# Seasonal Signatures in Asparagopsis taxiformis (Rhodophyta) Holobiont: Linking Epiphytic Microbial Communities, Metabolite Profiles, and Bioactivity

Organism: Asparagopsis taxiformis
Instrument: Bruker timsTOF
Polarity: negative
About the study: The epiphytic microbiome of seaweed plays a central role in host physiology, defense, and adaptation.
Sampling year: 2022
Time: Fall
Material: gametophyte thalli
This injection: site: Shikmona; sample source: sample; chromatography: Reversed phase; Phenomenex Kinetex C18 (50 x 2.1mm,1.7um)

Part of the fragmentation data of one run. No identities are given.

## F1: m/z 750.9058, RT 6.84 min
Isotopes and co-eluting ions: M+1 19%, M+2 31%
126.9052,100 240.7892,1 276.7969,1 288.7791,4 629.0049,1

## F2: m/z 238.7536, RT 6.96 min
221.0650,100

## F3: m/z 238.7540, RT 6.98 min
221.0647,100

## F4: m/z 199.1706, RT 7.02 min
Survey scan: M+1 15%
133.4583,44 199.1705,100

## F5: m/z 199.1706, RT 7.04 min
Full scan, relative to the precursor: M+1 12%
199.1710,100

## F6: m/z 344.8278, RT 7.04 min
126.9055,100 344.8290,24

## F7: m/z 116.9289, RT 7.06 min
116.9288,100

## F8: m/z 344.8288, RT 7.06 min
126.9047,100 344.8302,35

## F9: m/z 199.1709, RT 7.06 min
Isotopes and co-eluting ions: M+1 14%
199.1736,100

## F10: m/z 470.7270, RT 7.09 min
126.9050,97 195.1443,22 470.7277,100

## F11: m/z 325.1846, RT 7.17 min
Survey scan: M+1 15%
325.1850,100

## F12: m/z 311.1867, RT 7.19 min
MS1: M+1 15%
111.0443,28 179.1444,29 235.1685,100

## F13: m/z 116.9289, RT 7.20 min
116.9291,100

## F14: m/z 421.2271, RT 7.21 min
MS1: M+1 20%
126.9054,100 421.2327,71

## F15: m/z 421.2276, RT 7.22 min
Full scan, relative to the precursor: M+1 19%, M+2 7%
126.9049,100 421.2257,98

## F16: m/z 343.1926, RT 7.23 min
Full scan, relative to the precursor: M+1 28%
138.9423,9 343.1926,100

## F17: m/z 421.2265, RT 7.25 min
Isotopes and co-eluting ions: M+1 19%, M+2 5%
126.9065,67 421.2270,100

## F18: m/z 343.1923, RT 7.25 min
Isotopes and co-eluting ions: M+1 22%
343.1918,100

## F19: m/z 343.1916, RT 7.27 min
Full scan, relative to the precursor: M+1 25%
343.1920,100

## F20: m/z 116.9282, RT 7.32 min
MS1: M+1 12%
116.9292,100

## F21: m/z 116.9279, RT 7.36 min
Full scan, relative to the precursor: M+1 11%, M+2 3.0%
100.9265,100 116.9274,89

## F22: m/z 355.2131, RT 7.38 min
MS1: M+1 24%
126.0322,100 188.9378,46 248.1711,33 266.2507,44 279.1979,45 294.9075,40

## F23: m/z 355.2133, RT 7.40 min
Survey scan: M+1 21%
126.0329,100 188.9378,54 279.1982,75 281.2099,65 311.2203,45

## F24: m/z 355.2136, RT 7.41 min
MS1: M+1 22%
126.0308,83 139.1144,59 188.9313,77 238.1917,70 247.1710,100 279.1962,61

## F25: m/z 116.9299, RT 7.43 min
116.9295,100

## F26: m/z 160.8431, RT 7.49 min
160.8938,100

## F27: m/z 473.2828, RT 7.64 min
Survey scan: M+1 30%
126.9039,33 473.2828,100

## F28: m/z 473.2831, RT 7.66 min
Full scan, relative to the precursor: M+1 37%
126.9061,51 215.9044,14 473.2834,100

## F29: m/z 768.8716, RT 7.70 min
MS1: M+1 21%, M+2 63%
117.9289,1 126.9052,100 288.7803,4 290.7773,2

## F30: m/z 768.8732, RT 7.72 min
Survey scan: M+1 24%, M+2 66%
126.9051,100 288.7793,5

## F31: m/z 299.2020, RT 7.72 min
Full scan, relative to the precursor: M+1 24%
299.2013,100

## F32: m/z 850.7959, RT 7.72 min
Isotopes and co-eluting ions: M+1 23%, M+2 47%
126.9048,100 208.9059,2 240.7922,4 242.7903,8 276.7989,11 288.7794,7 290.7743,4

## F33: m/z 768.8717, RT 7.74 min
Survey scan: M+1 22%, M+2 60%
126.9051,100 288.7777,3

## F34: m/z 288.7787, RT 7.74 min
126.9059,100 287.2208,71

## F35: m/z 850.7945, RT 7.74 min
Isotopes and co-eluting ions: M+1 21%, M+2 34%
126.9053,100 208.9044,3 240.7906,3 242.7873,10 244.7903,4 276.8004,7 288.7775,8 328.2586,3

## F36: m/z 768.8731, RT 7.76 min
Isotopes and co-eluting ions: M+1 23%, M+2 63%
116.9280,1 126.9052,100 288.7795,5 290.7723,2

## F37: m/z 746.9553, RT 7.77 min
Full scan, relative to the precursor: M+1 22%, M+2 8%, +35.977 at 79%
116.9288,3 126.9053,100 288.7759,2

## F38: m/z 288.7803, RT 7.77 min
126.9037,100

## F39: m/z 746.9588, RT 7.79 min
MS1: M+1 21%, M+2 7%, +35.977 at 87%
126.9051,100 266.8165,2

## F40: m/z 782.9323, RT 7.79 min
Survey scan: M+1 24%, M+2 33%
101.9331,2 116.9286,3 126.9052,100

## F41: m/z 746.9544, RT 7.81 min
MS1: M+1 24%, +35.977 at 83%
116.9283,1 126.9052,100 288.7795,2

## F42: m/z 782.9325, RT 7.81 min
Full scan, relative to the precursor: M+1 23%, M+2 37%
116.9275,3 126.9049,100 240.7951,2

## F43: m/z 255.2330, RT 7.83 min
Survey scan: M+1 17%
255.2312,100

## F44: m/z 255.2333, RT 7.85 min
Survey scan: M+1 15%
255.2357,100

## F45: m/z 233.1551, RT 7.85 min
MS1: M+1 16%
233.1551,100

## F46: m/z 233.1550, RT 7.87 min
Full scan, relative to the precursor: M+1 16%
233.1546,100

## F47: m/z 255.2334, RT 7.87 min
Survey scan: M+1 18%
255.2328,100

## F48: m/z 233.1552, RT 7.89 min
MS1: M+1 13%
233.1549,100

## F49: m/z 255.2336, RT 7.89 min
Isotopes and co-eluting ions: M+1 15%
255.2335,100

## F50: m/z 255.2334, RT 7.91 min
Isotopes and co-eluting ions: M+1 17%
255.2326,100

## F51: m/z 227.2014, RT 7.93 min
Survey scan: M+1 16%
209.1918,25 227.2016,100

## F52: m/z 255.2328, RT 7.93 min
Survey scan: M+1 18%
255.2334,100

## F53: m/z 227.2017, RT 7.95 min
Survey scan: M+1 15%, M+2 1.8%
209.1912,7 227.2024,100

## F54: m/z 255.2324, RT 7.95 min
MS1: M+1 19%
255.2327,100

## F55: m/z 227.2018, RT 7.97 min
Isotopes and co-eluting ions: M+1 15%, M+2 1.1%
210.1957,4 227.2020,100

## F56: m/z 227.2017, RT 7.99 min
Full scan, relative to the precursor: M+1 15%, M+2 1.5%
158.8914,5 227.2016,100

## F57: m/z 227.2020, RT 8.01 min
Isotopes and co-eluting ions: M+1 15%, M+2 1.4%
227.2025,100

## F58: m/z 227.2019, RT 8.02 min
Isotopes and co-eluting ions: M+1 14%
227.2018,100

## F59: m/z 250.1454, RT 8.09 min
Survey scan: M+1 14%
206.9506,7 250.1444,100

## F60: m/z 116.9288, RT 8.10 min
116.9262,100

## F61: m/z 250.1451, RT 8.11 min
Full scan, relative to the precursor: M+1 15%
250.0937,10 250.1455,100

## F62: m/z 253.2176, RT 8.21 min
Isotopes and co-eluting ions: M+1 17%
253.2168,100

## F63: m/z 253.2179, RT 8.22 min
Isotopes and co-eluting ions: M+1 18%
253.2169,100

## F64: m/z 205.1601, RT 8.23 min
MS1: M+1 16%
205.1604,100

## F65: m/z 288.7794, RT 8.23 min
227.1956,100 227.2014,98

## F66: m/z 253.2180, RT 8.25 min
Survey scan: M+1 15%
253.2170,100

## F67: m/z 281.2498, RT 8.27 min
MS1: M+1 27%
281.2491,100

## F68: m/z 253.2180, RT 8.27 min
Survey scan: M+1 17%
253.2176,100

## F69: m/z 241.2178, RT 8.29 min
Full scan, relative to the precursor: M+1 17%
112.9832,16 241.2171,100

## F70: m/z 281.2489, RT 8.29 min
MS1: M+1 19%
281.2527,100

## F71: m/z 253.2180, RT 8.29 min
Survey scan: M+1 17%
253.2183,100

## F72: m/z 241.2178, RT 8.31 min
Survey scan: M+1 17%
112.9879,25 241.2174,100

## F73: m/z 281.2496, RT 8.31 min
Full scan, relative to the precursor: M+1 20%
281.2508,100

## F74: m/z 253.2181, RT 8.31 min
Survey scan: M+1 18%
235.2063,5 253.2174,100

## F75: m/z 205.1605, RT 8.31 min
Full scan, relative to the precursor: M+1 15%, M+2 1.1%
189.1306,1 205.1604,100

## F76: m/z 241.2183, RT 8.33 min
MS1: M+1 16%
241.2178,100

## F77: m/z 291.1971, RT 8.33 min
291.1968,100

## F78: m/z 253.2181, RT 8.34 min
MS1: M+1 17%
253.2172,100

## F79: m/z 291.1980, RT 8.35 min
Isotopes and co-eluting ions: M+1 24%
291.1971,100

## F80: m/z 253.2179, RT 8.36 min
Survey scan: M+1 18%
235.2039,12 253.2178,100

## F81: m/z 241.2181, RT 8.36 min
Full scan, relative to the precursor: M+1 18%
135.4792,14 241.2169,100

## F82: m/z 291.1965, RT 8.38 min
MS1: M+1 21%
236.1068,25 247.1424,25 291.1997,100

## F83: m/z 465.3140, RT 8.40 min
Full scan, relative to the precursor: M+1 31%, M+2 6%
126.9059,9 388.2792,8 389.2558,53 407.2664,100 465.3152,80

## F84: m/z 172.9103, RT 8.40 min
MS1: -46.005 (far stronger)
136.9361,100 154.9462,95

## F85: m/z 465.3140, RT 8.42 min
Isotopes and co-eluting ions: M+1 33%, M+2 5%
389.2544,43 407.2632,96 465.3137,100

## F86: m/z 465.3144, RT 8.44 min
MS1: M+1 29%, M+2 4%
126.9041,9 389.2552,24 407.2651,100 465.3132,69

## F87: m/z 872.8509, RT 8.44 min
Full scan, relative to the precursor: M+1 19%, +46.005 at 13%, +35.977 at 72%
111.0225,1 126.9049,100 172.9099,2 828.8059,2

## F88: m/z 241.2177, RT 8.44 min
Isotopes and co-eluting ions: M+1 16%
241.2172,100

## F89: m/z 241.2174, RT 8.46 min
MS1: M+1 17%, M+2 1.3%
241.2178,100

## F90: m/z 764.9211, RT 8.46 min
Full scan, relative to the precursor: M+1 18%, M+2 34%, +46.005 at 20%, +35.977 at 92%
116.9296,2 126.9053,100 172.9109,2 242.7906,1 288.7805,2

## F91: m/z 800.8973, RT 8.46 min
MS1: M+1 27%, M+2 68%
126.9052,100 196.8425,2 288.7784,2
